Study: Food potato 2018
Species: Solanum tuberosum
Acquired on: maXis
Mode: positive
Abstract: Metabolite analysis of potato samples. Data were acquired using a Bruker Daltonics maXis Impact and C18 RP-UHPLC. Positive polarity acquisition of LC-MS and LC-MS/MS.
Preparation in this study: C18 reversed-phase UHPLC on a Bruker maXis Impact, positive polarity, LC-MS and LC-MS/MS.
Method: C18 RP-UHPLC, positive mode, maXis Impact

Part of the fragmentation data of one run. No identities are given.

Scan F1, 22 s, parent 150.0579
80.0244:2.7
93.0089:2.5
107.0352:4.9
110.0349:27.3
128.0452:3.7
134.0450:5.3
134.9988:2.1
135.0298:100.0
136.0319:5.4

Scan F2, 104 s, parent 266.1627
84.0806:3.4
112.1120:15.7
123.0436:100.0
124.0479:6.6
129.1380:4.7
137.0593:4.1
165.0523:7.4
222.1126:23.1
223.1157:3.0

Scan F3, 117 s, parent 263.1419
89.0388:6.0
112.1142:2.2
117.0322:15.0
123.0435:13.4
134.0348:3.9
145.0280:95.4
146.0307:5.1
149.0589:17.6
165.0557:2.7
177.0537:100.0
178.0550:5.5
222.1136:4.7

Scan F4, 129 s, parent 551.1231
135.0420:6.8
145.0276:5.9
163.0390:100.0
164.0419:12.7
231.0158:4.9
255.0166:6.5
273.0277:4.8
393.0484:7.5
411.0582:22.9
429.0679:10.1

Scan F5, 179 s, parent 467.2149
86.0962:5.0
120.0812:12.3
129.1055:5.6
142.0842:23.4
166.0856:55.9
170.0800:6.9
177.0584:5.4
187.1068:100.0
188.1109:7.1
207.1122:17.0
215.1007:21.3
235.1128:5.7
253.1189:29.6
291.0854:6.9

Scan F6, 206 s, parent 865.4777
129.1022:51.0
147.0765:15.3
185.1650:22.2
207.0626:6.3
213.1595:6.8
228.1345:6.9
246.1440:12.7
326.1682:7.6
341.1497:5.7
358.1754:8.0
374.2045:6.6
456.2835:9.4
502.3016:9.0
570.3352:9.2
571.3265:8.9
737.4092:8.5
743.4069:8.1
759.4067:6.2
792.4394:9.2
792.9393:10.3
856.9783:10.1
865.4811:100.0

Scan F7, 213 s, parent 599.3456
70.0676:3.8
84.0813:4.4
86.0968:12.5
129.1017:14.0
136.0751:4.8
173.1279:51.3
174.1311:7.1
187.1077:100.0
188.1094:6.9
201.1238:9.9
287.0998:10.9
316.1491:3.0
356.1131:4.0
372.1910:5.9
412.2917:5.6
413.2495:3.3
459.2124:2.9
469.2029:5.2
487.2145:7.5
572.3006:3.5
583.3513:3.6
585.2983:7.3

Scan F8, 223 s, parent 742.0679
129.1018:6.3
169.1335:4.4
183.1487:4.7
185.0966:5.2
197.1297:5.1
211.1437:7.8
254.1616:5.7
274.1017:5.5
300.1196:12.0
343.1618:4.9
371.1560:11.0
425.2449:6.2
454.1914:5.9
472.2013:6.9
472.2880:100.0
473.2933:20.2
484.2413:4.4
585.2920:5.2
704.0354:8.7
704.3767:9.1
704.7089:7.1
742.0688:24.2

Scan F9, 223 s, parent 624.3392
475.9929:2.3
477.9894:4.2
540.0065:10.7
558.0168:4.1
622.0289:100.0

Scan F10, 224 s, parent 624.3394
393.9702:2.5
455.9872:2.2
475.9933:2.1
477.9898:4.0
540.0067:11.7
558.0172:3.8
622.0293:100.0

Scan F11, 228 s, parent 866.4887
862.4647:2.2
863.4580:3.4
864.4686:5.3
866.4886:100.0

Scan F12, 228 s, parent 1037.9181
110.0692:5.3
120.0798:11.1
130.0644:12.5
159.0919:16.0
175.1080:9.8
176.0798:7.3
221.1034:54.6
222.1040:5.9
249.0974:100.0
250.1011:12.4
251.1045:5.2
292.1435:8.3
318.1418:6.0
320.1347:37.4
321.1379:8.2
435.1635:75.1
436.1673:17.5
1019.1616:7.4
1033.4127:5.9
1033.6630:5.8
1033.9177:7.1
1037.9196:52.0

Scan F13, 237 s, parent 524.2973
398.3408:100.0
399.3470:24.4
400.3557:6.4
453.7408:9.2

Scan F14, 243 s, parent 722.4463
253.1940:1.9
720.4274:2.8
722.4481:100.0

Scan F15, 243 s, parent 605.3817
219.0151:15.3
237.0264:20.7
308.6805:26.2
309.1834:15.8
317.6847:76.3
318.1871:36.5
380.7004:100.0
381.2033:59.0
381.7001:14.6
389.7070:57.9
390.2052:23.1
398.3425:74.2
399.3445:23.9
445.7438:74.9
446.2494:29.1
453.7308:34.0
454.2343:17.3
476.7332:68.8
477.2346:22.0
477.7299:13.0
542.3848:14.9
560.3973:18.0

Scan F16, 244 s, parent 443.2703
71.0491:2.3
85.0287:7.5
129.0539:3.3
398.3423:100.0
399.3448:27.1
400.3467:2.9

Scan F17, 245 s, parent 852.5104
852.5114:100.0
852.9013:1.8
853.0025:1.2

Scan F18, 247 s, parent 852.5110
852.5110:100.0
852.9017:0.6

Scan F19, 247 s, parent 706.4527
706.4528:100.0

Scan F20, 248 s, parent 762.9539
86.0967:63.3
169.0962:36.9
173.1277:96.3
187.1436:48.0
201.1225:18.3
215.1383:34.8
245.1853:53.0
252.1344:100.0
253.1369:20.3
270.1438:67.8
355.2359:15.9
365.2191:19.9
383.2298:24.3
412.2928:16.4
514.3253:75.8
515.3281:28.4
572.3038:15.8
631.8600:34.9
632.3607:22.0
640.8645:34.6
688.4032:15.1
688.9016:19.5

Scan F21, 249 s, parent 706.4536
129.1011:2.7
704.3524:4.0
704.4353:68.7
706.4515:100.0

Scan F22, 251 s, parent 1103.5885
169.1319:4.3
567.3608:5.6
1103.5903:100.0

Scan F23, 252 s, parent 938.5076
189.0757:0.5
380.3268:0.6
894.5203:4.5
895.5259:2.2
896.5270:0.5
938.5104:100.0

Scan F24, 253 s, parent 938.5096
189.0758:0.6
380.3295:0.7
894.5188:4.9
895.5270:2.8
896.5272:0.8
938.5099:100.0

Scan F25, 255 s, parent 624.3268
393.9688:2.2
455.9861:2.0
475.9938:2.6
477.9890:4.1
540.0052:11.6
558.0161:3.5
622.0287:100.0

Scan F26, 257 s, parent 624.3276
393.9704:2.8
455.9896:2.2
475.9929:2.6
477.9895:4.3
540.0058:12.4
558.0153:4.0
622.0291:100.0

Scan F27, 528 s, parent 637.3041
284.2692:4.6
393.0880:5.1
449.1465:18.3
581.2452:4.8
637.3063:100.0

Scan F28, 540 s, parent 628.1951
73.0478:6.5
149.0436:7.8
223.0630:52.1
224.0641:13.0
225.0438:24.1
226.0432:6.4
266.9986:12.2
281.0496:19.9
282.0504:6.6
285.0098:39.5
297.0819:8.2
299.0616:49.6
300.0605:11.6
301.0579:8.0
341.0173:7.1
355.0701:100.0
356.0697:38.9
357.0681:20.3
359.0282:18.6
371.1014:24.3
372.1035:9.3
429.0884:9.4

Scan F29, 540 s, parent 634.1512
223.0627:21.3
224.0632:11.8
225.0632:22.4
226.0626:9.1
227.0408:6.2
283.0480:7.7
285.0100:6.7
287.0048:14.0
299.0642:11.6
300.0580:9.1
301.0589:15.5
302.0540:7.7
355.0745:11.6
356.0686:16.3
357.0674:31.9
358.0700:24.4
359.0653:7.7
361.0221:6.1
362.0258:6.0
373.1046:7.8
374.0973:6.4
634.1513:100.0

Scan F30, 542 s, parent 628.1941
73.0478:7.3
223.0636:44.6
224.0642:19.7
225.0429:35.6
226.0443:8.1
266.9963:14.6
281.0498:19.3
285.0099:41.9
286.0116:7.8
287.0072:10.2
299.0622:54.2
300.0633:15.5
301.0590:15.2
355.0690:100.0
356.0699:24.8
357.0719:23.5
359.0326:19.2
360.0290:11.9
361.0244:9.8
371.1021:21.2
373.0844:12.5
625.0413:14.2
